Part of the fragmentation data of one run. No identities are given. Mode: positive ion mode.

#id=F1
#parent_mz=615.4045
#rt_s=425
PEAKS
315.1816 (14%)
298.1751 (7%)
297.1720 (26%)
279.1592 (12%)
273.1695 (6%)
269.1754 (17%)
257.1393 (15%)
251.1640 (17%)
239.1268 (13%)
229.1048 (7%)
217.1035 (9%)
213.1452 (11%)
213.1103 (6%)
211.1298 (13%)
209.1123 (8%)
203.0864 (7%)
201.1065 (8%)
199.0932 (9%)
197.1109 (7%)
195.0944 (8%)
191.0849 (6%)
189.1071 (6%)
189.0703 (7%)
177.0685 (26%)
175.0897 (5%)
175.0528 (10%)
171.0941 (8%)
164.0547 (8%)
163.0518 (100%)
161.0723 (9%)
159.0941 (7%)
149.0715 (5%)
149.0349 (6%)
145.0745 (6%)
133.0747 (10%)
119.0562 (6%)

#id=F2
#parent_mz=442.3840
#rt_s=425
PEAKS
442.3853 (100%)
440.4492 (2%)
439.3108 (2%)
384.3185 (4%)
383.3076 (15%)
299.2772 (4%)
281.2651 (5%)
264.2504 (5%)
233.0331 (3%)
199.0705 (2%)
189.0014 (4%)
169.0796 (3%)
161.1116 (3%)
151.0500 (2%)
144.0769 (8%)
137.1074 (3%)
121.0748 (3%)
113.0307 (2%)
109.0707 (4%)
107.0545 (3%)
97.0696 (3%)
95.0546 (3%)
85.9988 (6%)
84.9950 (77%)

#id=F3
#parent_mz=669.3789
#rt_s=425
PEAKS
669.3781 (86%)
667.5135 (5%)
667.3669 (16%)
653.3843 (5%)
625.3469 (4%)
542.4901 (3%)
373.1897 (5%)
371.1745 (11%)
369.1609 (5%)
357.1950 (9%)
357.1615 (3%)
356.1851 (21%)
355.1784 (100%)
354.1697 (17%)
353.1613 (6%)
341.1963 (8%)
340.1904 (5%)
339.1820 (20%)
338.1757 (14%)
337.1679 (20%)
327.1417 (5%)
325.1319 (4%)
315.1856 (4%)
309.1782 (5%)
297.1742 (3%)
285.1359 (3%)
271.1161 (3%)
270.1071 (4%)
257.0996 (6%)
239.1288 (3%)
187.0536 (5%)
173.1104 (4%)
159.0934 (4%)
149.0710 (4%)
145.0751 (4%)
121.0728 (4%)

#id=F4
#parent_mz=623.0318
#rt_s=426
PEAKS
623.0326 (100%)
558.0144 (30%)
541.0064 (10%)
540.0045 (87%)
478.9850 (4%)
477.9852 (34%)
475.9896 (23%)
457.9805 (6%)
455.9832 (16%)
415.9655 (12%)
413.9715 (12%)
393.9633 (21%)
351.9520 (7%)
331.9439 (10%)
289.9288 (5%)
269.9230 (4%)
125.9637 (4%)

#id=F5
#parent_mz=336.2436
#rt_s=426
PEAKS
336.2425 (54%)
225.1139 (12%)
224.1100 (100%)
195.0684 (7%)
152.0832 (3%)

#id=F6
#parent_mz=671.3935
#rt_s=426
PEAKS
671.3942 (100%)
669.3776 (63%)
653.3839 (5%)
373.1855 (13%)
371.1754 (16%)
359.2065 (5%)
357.1970 (22%)
356.2127 (71%)
355.2189 (6%)
355.1773 (57%)
354.1693 (20%)
353.1630 (17%)
343.2117 (6%)
341.1984 (11%)
341.1630 (4%)
340.1915 (7%)
339.1823 (40%)
339.1442 (8%)
338.1758 (14%)
337.1681 (17%)
327.1472 (15%)
325.1284 (5%)
315.1475 (4%)
314.2008 (7%)
297.1711 (11%)
283.1148 (4%)
272.1211 (4%)
271.1159 (10%)
259.1249 (4%)
245.1354 (4%)
205.0633 (4%)
175.0894 (4%)
173.0360 (7%)
163.0518 (6%)
159.0947 (4%)
149.0711 (4%)

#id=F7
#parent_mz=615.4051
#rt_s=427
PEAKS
615.4073 (16%)
613.3879 (17%)
595.3669 (12%)
315.1865 (34%)
299.1756 (13%)
298.1728 (14%)
297.1732 (57%)
279.1595 (23%)
269.1771 (21%)
251.1648 (15%)
239.1221 (17%)
227.1222 (13%)
225.1482 (15%)
213.1100 (15%)
209.1129 (14%)
201.1077 (18%)
199.0918 (14%)
197.1118 (14%)
195.0952 (14%)
189.1053 (17%)
185.1081 (16%)
177.0699 (25%)
175.0509 (13%)
173.0748 (13%)
171.0940 (22%)
164.0553 (18%)
163.0521 (100%)
161.1106 (12%)
161.0710 (15%)
157.0765 (15%)
149.0710 (23%)
145.0748 (18%)
133.0748 (33%)
131.0574 (17%)
109.0355 (18%)
105.0391 (17%)

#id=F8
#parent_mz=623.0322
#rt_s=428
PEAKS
623.0320 (100%)
558.0142 (25%)
541.0071 (9%)
540.0043 (81%)
477.9850 (30%)
475.9893 (18%)
457.9804 (6%)
455.9838 (15%)
415.9668 (10%)
413.9693 (10%)
393.9643 (14%)
373.9568 (4%)
351.9498 (5%)
333.9385 (4%)
331.9437 (7%)
289.9305 (4%)

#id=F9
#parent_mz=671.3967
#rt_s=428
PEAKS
671.3949 (39%)
669.3781 (23%)
373.1900 (3%)
371.1716 (6%)
359.2146 (3%)
358.2190 (6%)
357.2141 (27%)
356.2131 (100%)
355.1795 (22%)
354.1709 (5%)
343.1674 (4%)
341.1984 (4%)
340.1866 (4%)
339.1819 (13%)
338.1757 (6%)
337.1654 (6%)
315.2009 (4%)
314.2000 (12%)
298.1748 (4%)
297.1725 (13%)
279.1619 (3%)
269.1757 (4%)
177.0701 (4%)
163.0525 (7%)

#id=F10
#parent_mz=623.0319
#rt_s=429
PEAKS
623.0323 (100%)
558.0142 (24%)
541.0059 (9%)
540.0033 (78%)
477.9853 (30%)
475.9887 (16%)
457.9785 (5%)
455.9813 (14%)
415.9654 (9%)
413.9691 (9%)
393.9633 (16%)
351.9498 (7%)
331.9429 (7%)
291.9252 (4%)
289.9299 (5%)

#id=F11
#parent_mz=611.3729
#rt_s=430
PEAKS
611.3746 (18%)
609.4116 (13%)
593.3628 (14%)
575.3447 (15%)
298.1754 (30%)
297.1719 (100%)
295.1563 (12%)
279.1624 (34%)
269.1747 (17%)
251.1626 (35%)
241.1078 (14%)
227.1266 (15%)
227.0904 (12%)
215.0877 (18%)
211.1298 (12%)
209.1114 (14%)
202.0733 (18%)
201.1078 (11%)
201.0718 (37%)
197.1098 (13%)
189.0685 (19%)
187.1253 (11%)
177.0680 (23%)
175.1249 (14%)
173.0737 (16%)
169.0783 (17%)
163.0517 (57%)
161.0402 (10%)
159.0892 (14%)
147.0927 (15%)
147.0555 (11%)
143.0595 (16%)
135.0883 (12%)
133.0754 (19%)
119.0559 (18%)
109.0710 (15%)

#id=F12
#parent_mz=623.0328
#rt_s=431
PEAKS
623.0324 (100%)
558.0150 (23%)
541.0067 (8%)
540.0034 (78%)
478.9855 (4%)
477.9873 (27%)
475.9905 (17%)
457.9815 (5%)
455.9833 (14%)
415.9665 (10%)
413.9701 (8%)
393.9627 (16%)
353.9483 (4%)
351.9503 (6%)
331.9444 (7%)
289.9316 (4%)

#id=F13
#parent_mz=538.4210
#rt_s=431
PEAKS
538.4213 (81%)
185.0572 (4%)
184.0523 (75%)
166.0415 (3%)
124.9724 (16%)
105.0801 (6%)
104.0764 (100%)
86.0639 (8%)

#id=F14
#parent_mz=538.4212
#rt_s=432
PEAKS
538.4205 (61%)
185.0562 (4%)
184.0521 (72%)
124.9725 (16%)
105.0787 (5%)
104.0765 (100%)
86.0629 (11%)

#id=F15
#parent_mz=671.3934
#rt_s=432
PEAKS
671.3934 (100%)
669.3782 (46%)
668.4661 (5%)
651.3803 (5%)
373.1938 (6%)
372.1793 (5%)
371.1738 (18%)
369.1570 (6%)
359.2085 (5%)
357.1947 (16%)
356.2124 (10%)
356.1833 (15%)
355.1779 (66%)
354.1706 (38%)
353.1615 (16%)
343.1791 (4%)
341.1994 (10%)
340.1847 (9%)
339.1821 (44%)
339.1450 (15%)
338.1736 (10%)
337.1656 (9%)
327.1877 (5%)
327.1505 (5%)
325.1649 (9%)
325.1312 (8%)
315.1819 (4%)
311.1511 (5%)
286.1016 (4%)
284.1244 (8%)
271.1138 (8%)
244.1266 (4%)
243.1203 (23%)
202.0409 (12%)
201.0693 (5%)
187.0523 (6%)

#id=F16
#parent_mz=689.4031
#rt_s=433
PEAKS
689.4080 (42%)
687.3871 (56%)
686.3979 (11%)
403.1661 (7%)
389.1837 (11%)
387.1714 (10%)
375.2065 (6%)
373.1899 (33%)
372.1778 (16%)
371.1746 (42%)
370.1615 (7%)
369.1560 (8%)
359.2086 (10%)
358.2288 (7%)
357.1981 (19%)
357.1560 (10%)
356.1826 (25%)
355.1792 (100%)
354.1649 (7%)
353.1620 (21%)
343.1779 (22%)
341.1996 (8%)
341.1591 (6%)
340.1489 (6%)
339.1803 (27%)
338.1723 (7%)
337.1677 (8%)
327.1848 (9%)
326.1325 (10%)
325.1647 (7%)
325.1299 (31%)
311.1501 (7%)
299.1525 (8%)
249.1304 (9%)
188.0208 (6%)
161.0718 (8%)

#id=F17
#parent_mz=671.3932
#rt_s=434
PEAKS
671.3934 (100%)
669.3808 (35%)
373.1900 (8%)
371.1743 (13%)
369.1612 (5%)
359.2094 (5%)
358.1984 (10%)
357.1952 (28%)
356.1833 (13%)
355.1787 (56%)
354.1697 (49%)
353.1599 (11%)
343.1779 (6%)
341.1964 (12%)
341.1649 (5%)
340.1868 (16%)
339.1824 (63%)
339.1453 (10%)
338.1736 (10%)
337.1678 (9%)
327.1807 (9%)
327.1432 (12%)
325.1609 (5%)
325.1316 (9%)
311.1504 (5%)
286.1038 (7%)
284.1255 (11%)
271.1163 (6%)
245.1355 (5%)
243.1184 (15%)
231.1189 (5%)
202.0400 (16%)
187.0525 (11%)
177.0671 (5%)
174.0435 (6%)
134.0087 (6%)

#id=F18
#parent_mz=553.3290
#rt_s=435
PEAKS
553.3323 (85%)
319.1938 (56%)
263.1277 (31%)
237.1466 (43%)
235.1305 (28%)
233.1109 (21%)
227.0897 (22%)
225.1440 (48%)
223.1307 (44%)
221.1126 (21%)
212.1342 (27%)
211.1285 (100%)
209.1109 (36%)
208.1065 (32%)
207.0960 (24%)
197.1138 (53%)
197.0764 (26%)
196.1041 (49%)
195.0962 (36%)
194.0893 (24%)
183.0956 (40%)
181.0800 (46%)
173.1124 (30%)
171.0938 (37%)
169.0792 (39%)
159.0566 (23%)
157.0768 (40%)
155.0616 (23%)
149.0710 (24%)
145.0750 (47%)
133.0749 (44%)
131.0590 (30%)
121.0727 (64%)
121.0367 (55%)
119.0570 (26%)
105.0400 (28%)

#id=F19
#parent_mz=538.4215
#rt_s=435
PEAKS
538.4209 (96%)
185.0577 (6%)
184.0524 (96%)
149.1104 (3%)
133.0757 (5%)
124.9720 (16%)
105.0774 (5%)
104.0764 (100%)
86.0638 (10%)

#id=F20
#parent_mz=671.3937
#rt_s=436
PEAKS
671.3957 (100%)
669.3785 (56%)
373.1872 (9%)
372.1772 (5%)
371.1729 (11%)
359.2106 (7%)
358.1995 (7%)
357.1937 (20%)
356.2122 (28%)
356.1868 (16%)
355.1775 (53%)
354.1704 (34%)
353.1626 (16%)
343.1768 (4%)
341.1975 (6%)
340.1890 (11%)
340.1492 (5%)
339.1821 (53%)
339.1467 (14%)
338.1739 (9%)
337.1673 (14%)
327.1848 (7%)
327.1436 (5%)
325.1310 (12%)
286.1031 (5%)
284.1209 (7%)
283.1141 (5%)
271.1176 (10%)
244.1259 (6%)
243.1197 (29%)
202.0400 (13%)
201.0679 (9%)
199.0547 (4%)
187.0518 (9%)
163.0531 (6%)
149.0703 (6%)

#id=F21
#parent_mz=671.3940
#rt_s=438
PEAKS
671.3934 (57%)
669.3787 (43%)
653.3858 (5%)
373.1915 (12%)
372.1771 (4%)
371.1754 (17%)
369.1632 (5%)
359.2136 (5%)
358.2108 (6%)
357.2132 (24%)
356.2133 (100%)
355.1795 (49%)
354.1685 (21%)
353.2007 (4%)
353.1608 (8%)
343.1752 (4%)
341.1992 (7%)
340.1877 (5%)
339.1838 (15%)
339.1451 (9%)
338.1728 (5%)
337.1670 (7%)
327.1832 (4%)
325.1347 (10%)
324.1897 (4%)
323.1859 (15%)
315.1959 (4%)
314.1980 (14%)
299.1497 (6%)
297.1745 (5%)
243.1189 (14%)
201.0712 (6%)
189.0710 (5%)
187.0527 (7%)
175.0491 (4%)
161.0716 (4%)

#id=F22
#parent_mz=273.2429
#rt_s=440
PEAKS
273.2426 (16%)
217.1773 (33%)
203.1603 (21%)
191.1595 (6%)
189.1433 (21%)
177.1403 (19%)
175.1257 (26%)
164.1277 (6%)
163.1243 (48%)
162.1116 (15%)
161.1089 (100%)
160.1010 (6%)
159.0934 (12%)
150.1094 (7%)
149.1080 (72%)
147.0917 (49%)
145.0748 (13%)
137.1057 (18%)
135.0910 (57%)
133.0744 (57%)
131.0573 (8%)
123.0896 (39%)
122.0768 (5%)
121.0727 (75%)
120.0608 (6%)
119.0569 (62%)
109.0715 (63%)
108.0584 (6%)
107.0556 (95%)
105.0390 (55%)
95.0536 (55%)
94.0405 (5%)
93.0373 (51%)
91.0215 (29%)
81.0362 (29%)
79.0199 (12%)

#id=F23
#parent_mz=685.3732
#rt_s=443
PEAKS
685.3729 (85%)
683.3842 (7%)
658.3766 (4%)
657.3748 (6%)
643.3995 (4%)
373.1862 (6%)
372.1760 (5%)
371.1740 (21%)
370.2018 (4%)
369.1594 (7%)
357.1908 (7%)
356.1805 (9%)
355.1792 (43%)
354.1718 (6%)
353.1645 (11%)
341.2028 (4%)
340.1479 (4%)
339.1487 (17%)
338.1749 (6%)
337.1662 (4%)
327.1852 (4%)
327.1422 (7%)
326.1342 (22%)
325.1301 (100%)
312.1527 (9%)
311.1490 (25%)
283.1156 (3%)
227.0894 (4%)
188.0243 (12%)
134.0078 (5%)

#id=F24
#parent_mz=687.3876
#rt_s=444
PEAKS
687.3870 (100%)
685.3740 (86%)
671.3983 (6%)
389.1796 (8%)
387.1657 (8%)
373.1888 (20%)
372.1791 (9%)
371.1732 (46%)
370.1981 (7%)
357.1929 (17%)
357.1565 (6%)
356.1847 (23%)
355.1784 (100%)
354.1682 (7%)
353.1672 (23%)
343.1790 (8%)
341.2000 (9%)
341.1610 (6%)
339.1822 (12%)
339.1471 (19%)
338.1735 (11%)
337.1642 (8%)
327.1803 (10%)
327.1491 (13%)
326.1351 (14%)
325.1308 (76%)
315.1814 (6%)
315.1458 (9%)
313.1315 (6%)
311.1488 (25%)
271.1162 (8%)
216.0945 (10%)
188.0238 (11%)
161.0724 (6%)
145.0767 (6%)
134.0072 (15%)

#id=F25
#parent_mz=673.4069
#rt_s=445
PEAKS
673.4099 (93%)
671.3943 (100%)
670.3829 (16%)
389.1835 (15%)
373.1886 (29%)
372.1747 (9%)
371.1731 (39%)
359.2079 (25%)
358.1987 (7%)
357.1934 (44%)
357.1603 (10%)
356.1831 (26%)
355.1787 (90%)
354.1699 (17%)
353.1640 (12%)
343.2136 (9%)
343.1763 (10%)
342.2019 (8%)
341.1963 (26%)
340.1848 (11%)
339.1829 (50%)
339.1459 (9%)
338.1742 (16%)
337.1665 (12%)
327.1828 (8%)
327.1463 (12%)
325.2011 (7%)
325.1293 (14%)
324.1948 (11%)
323.1899 (12%)
317.1597 (7%)
311.1464 (10%)
310.1790 (6%)
271.1185 (9%)
243.1156 (11%)
149.0707 (8%)

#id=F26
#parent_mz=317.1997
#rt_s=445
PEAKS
211.1322 (27%)
201.1082 (33%)
199.1290 (35%)
197.1120 (51%)
187.1270 (25%)
187.0895 (34%)
185.1132 (37%)
183.0951 (43%)
177.0686 (50%)
175.0893 (33%)
173.1112 (60%)
173.0746 (28%)
171.0943 (46%)
169.0770 (36%)
163.0502 (37%)
161.0722 (76%)
159.0932 (50%)
157.0773 (66%)
149.0715 (53%)
147.0909 (47%)
147.0571 (56%)
145.0765 (86%)
143.0596 (51%)
135.0896 (33%)
135.0538 (28%)
133.0752 (76%)
131.0566 (54%)
123.0524 (30%)
121.0740 (60%)
119.0565 (100%)
117.0415 (27%)
109.0703 (30%)
107.0551 (87%)
105.0393 (83%)
93.0391 (44%)
81.0354 (32%)

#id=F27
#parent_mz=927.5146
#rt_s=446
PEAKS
927.5134 (100%)
925.5556 (17%)
924.6725 (3%)
924.6313 (3%)
923.5797 (3%)
921.2139 (2%)
910.6193 (2%)
907.6108 (2%)
765.4858 (3%)
689.4112 (2%)
680.3383 (3%)
679.3293 (6%)
655.4235 (3%)
651.3049 (12%)
586.3600 (2%)
582.2559 (2%)
566.5568 (3%)
517.3081 (2%)
501.3636 (2%)
499.3613 (11%)
496.3326 (2%)
425.2184 (2%)
424.3154 (15%)
388.2913 (2%)
360.2161 (2%)
355.1761 (2%)
339.1810 (4%)
329.1692 (3%)
315.1891 (3%)
262.9081 (2%)
197.0750 (2%)
191.0812 (2%)
184.0538 (16%)
123.0892 (2%)
107.0557 (2%)
104.0754 (3%)

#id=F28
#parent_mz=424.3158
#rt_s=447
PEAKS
424.3155 (100%)
422.2982 (1%)
422.2478 (1%)
410.2949 (1%)
409.2916 (2%)
361.3183 (4%)
360.3137 (15%)
346.3000 (1%)
290.2310 (1%)
276.2168 (1%)
248.1823 (1%)
220.1501 (3%)
206.1328 (2%)
178.0979 (3%)
150.0643 (5%)
137.0551 (1%)
136.0474 (6%)
109.0194 (1%)

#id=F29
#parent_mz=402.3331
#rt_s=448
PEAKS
339.3351 (23%)
338.3316 (100%)
108.0178 (11%)

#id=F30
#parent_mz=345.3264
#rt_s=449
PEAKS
343.2078 (10%)
285.2059 (11%)
267.1972 (6%)
225.1423 (6%)
213.1096 (6%)
187.1275 (8%)
185.1119 (6%)
183.0947 (10%)
173.1082 (8%)
173.0695 (6%)
169.0759 (7%)
163.0899 (6%)
159.0935 (11%)
157.0812 (8%)
147.0544 (6%)
145.0753 (9%)
143.0626 (7%)
135.0532 (7%)
133.0744 (8%)
131.0575 (9%)
129.0429 (7%)
121.0742 (7%)
119.0556 (7%)
113.1021 (9%)
109.0689 (7%)
105.0387 (6%)
99.0868 (6%)
97.0696 (7%)
95.0534 (12%)
94.0254 (6%)
93.0222 (100%)
85.0674 (97%)
83.0515 (14%)
81.0360 (7%)
75.0087 (82%)
71.0498 (90%)

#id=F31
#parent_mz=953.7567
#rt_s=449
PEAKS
423.3409 (5%)
347.3339 (3%)
346.3296 (22%)
345.3266 (100%)
327.3152 (6%)
133.0228 (3%)
93.0224 (26%)
75.0091 (6%)

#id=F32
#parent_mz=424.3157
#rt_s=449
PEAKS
424.3151 (100%)
422.3034 (4%)
410.2954 (1%)
409.2917 (2%)
383.2709 (1%)
361.3206 (3%)
360.3137 (14%)
358.2984 (1%)
346.2974 (1%)
318.2724 (1%)
290.2324 (2%)
276.2164 (1%)
248.1839 (2%)
234.1655 (1%)
221.1525 (1%)
220.1492 (4%)
206.1312 (3%)
179.0515 (1%)
178.1001 (4%)
164.0818 (1%)
153.0277 (1%)
150.0633 (6%)
148.0466 (1%)
145.0750 (1%)
137.0525 (2%)
136.0470 (5%)
134.0349 (1%)
122.0301 (1%)
109.0211 (2%)
95.0045 (1%)

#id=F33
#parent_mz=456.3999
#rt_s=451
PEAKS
456.3987 (100%)
398.3273 (3%)
397.3235 (13%)
295.2847 (4%)
184.0542 (2%)
144.0760 (10%)
85.9986 (5%)
84.9951 (52%)

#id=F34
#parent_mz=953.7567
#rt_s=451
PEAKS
951.6152 (14%)
950.6897 (6%)
950.6269 (11%)
716.5110 (6%)
675.4086 (6%)
655.3640 (7%)
645.1909 (6%)
639.4088 (11%)
639.3765 (7%)
637.3798 (7%)
634.3757 (7%)
553.2489 (6%)
500.3660 (10%)
499.3594 (38%)
423.3294 (6%)
419.3078 (10%)
390.0222 (8%)
356.1830 (7%)
355.1768 (13%)
346.3288 (31%)
345.3262 (100%)
338.1767 (14%)
327.3183 (8%)
281.1770 (8%)
262.1682 (7%)
251.1066 (6%)
247.0614 (6%)
233.0965 (6%)
211.1278 (6%)
184.0519 (33%)
175.0869 (7%)
163.0505 (8%)
161.1100 (7%)
145.0748 (7%)
93.0237 (30%)
85.0680 (6%)

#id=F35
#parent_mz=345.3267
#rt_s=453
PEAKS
343.2110 (17%)
343.1786 (9%)
315.1226 (7%)
285.2036 (7%)
213.1435 (6%)
199.1286 (6%)
185.1106 (5%)
183.0995 (7%)
181.0855 (43%)
175.0529 (5%)
173.0685 (5%)
172.0784 (100%)
171.0928 (6%)
169.0769 (5%)
165.0523 (5%)
163.1254 (5%)
163.0742 (10%)
161.1074 (8%)
159.0945 (12%)
157.0776 (5%)
149.0702 (6%)
147.0561 (5%)
145.0754 (9%)
144.0601 (7%)
135.0520 (8%)
131.0576 (6%)
123.0506 (12%)
122.0210 (5%)
121.0705 (10%)
119.0538 (6%)
117.0399 (5%)
105.0392 (9%)
93.0391 (7%)
85.0694 (10%)
81.0370 (10%)
75.0097 (5%)

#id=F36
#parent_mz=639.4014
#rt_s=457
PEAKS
639.4040 (17%)
637.3899 (5%)
518.4891 (11%)
500.4823 (8%)
354.1683 (3%)
341.1947 (7%)
340.1865 (21%)
339.1820 (100%)
338.1747 (77%)
337.1629 (4%)
325.1997 (4%)
324.1962 (20%)
323.1862 (24%)
262.2375 (7%)
186.0446 (5%)

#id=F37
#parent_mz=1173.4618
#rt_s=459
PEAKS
590.2422 (8%)
589.2421 (28%)
588.2303 (40%)
587.2281 (100%)

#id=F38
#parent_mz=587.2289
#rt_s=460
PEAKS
587.2277 (100%)
585.3764 (1%)
545.2533 (3%)
544.2418 (4%)
543.2380 (13%)
541.2173 (1%)
530.2173 (1%)
529.2195 (3%)
528.2119 (6%)
527.2046 (14%)
515.2408 (1%)
514.2340 (2%)
514.1832 (1%)
513.2180 (4%)
512.2137 (8%)
511.2087 (17%)
509.1928 (2%)
502.2282 (1%)
501.2234 (1%)
500.2157 (3%)
499.2096 (2%)
496.1850 (2%)
488.2064 (1%)
487.2089 (3%)
486.2310 (1%)
485.2257 (4%)
484.2194 (10%)
483.2132 (14%)
482.2015 (4%)
481.1985 (3%)
468.1886 (1%)
457.2287 (1%)
456.2264 (3%)
455.2179 (5%)
159.0900 (1%)
135.0899 (1%)

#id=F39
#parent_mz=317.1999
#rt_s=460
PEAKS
253.1797 (25%)
211.1277 (37%)
199.1299 (30%)
199.0926 (28%)
197.1112 (25%)
187.1297 (30%)
185.1096 (36%)
183.0965 (57%)
177.0687 (43%)
175.1237 (27%)
175.0900 (39%)
173.1086 (46%)
173.0743 (32%)
171.0937 (60%)
163.0527 (26%)
161.1081 (34%)
161.0729 (35%)
159.0939 (84%)
157.0770 (48%)
149.0717 (49%)
147.0928 (66%)
147.0551 (29%)
145.0753 (75%)
143.0587 (44%)
135.0901 (32%)
135.0553 (34%)
133.0743 (52%)
131.0574 (51%)
121.0725 (45%)
119.0566 (64%)
109.0719 (27%)
107.0557 (63%)
105.0395 (100%)
93.0376 (48%)
91.0213 (41%)
81.0352 (33%)

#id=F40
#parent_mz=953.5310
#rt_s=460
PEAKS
953.5294 (100%)
951.6442 (1%)
951.5795 (1%)
792.4738 (1%)
791.4739 (1%)
706.3556 (1%)
705.3472 (3%)
653.3073 (1%)
652.2988 (3%)
651.3016 (7%)
485.2385 (1%)
371.1739 (1%)
365.0953 (1%)
347.0822 (1%)
339.1793 (1%)
305.1983 (1%)
189.1085 (1%)
184.0517 (1%)

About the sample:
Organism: Sarcophyton glaucum
Mass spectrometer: maXis
Study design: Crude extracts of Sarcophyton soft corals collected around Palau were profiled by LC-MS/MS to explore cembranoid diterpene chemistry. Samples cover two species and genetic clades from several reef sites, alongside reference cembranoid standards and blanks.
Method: C18 reverse phase, ESI positive, maXis
Setting: West Channel
Extract: dichloromethane-methanol (1:1)
Material: soft coral crude extract
Strain: S. glaucum clade D
Latitude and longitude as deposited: 7.54 N, 134.47 E
Dataset: Sarcophyton coral samples from Palau
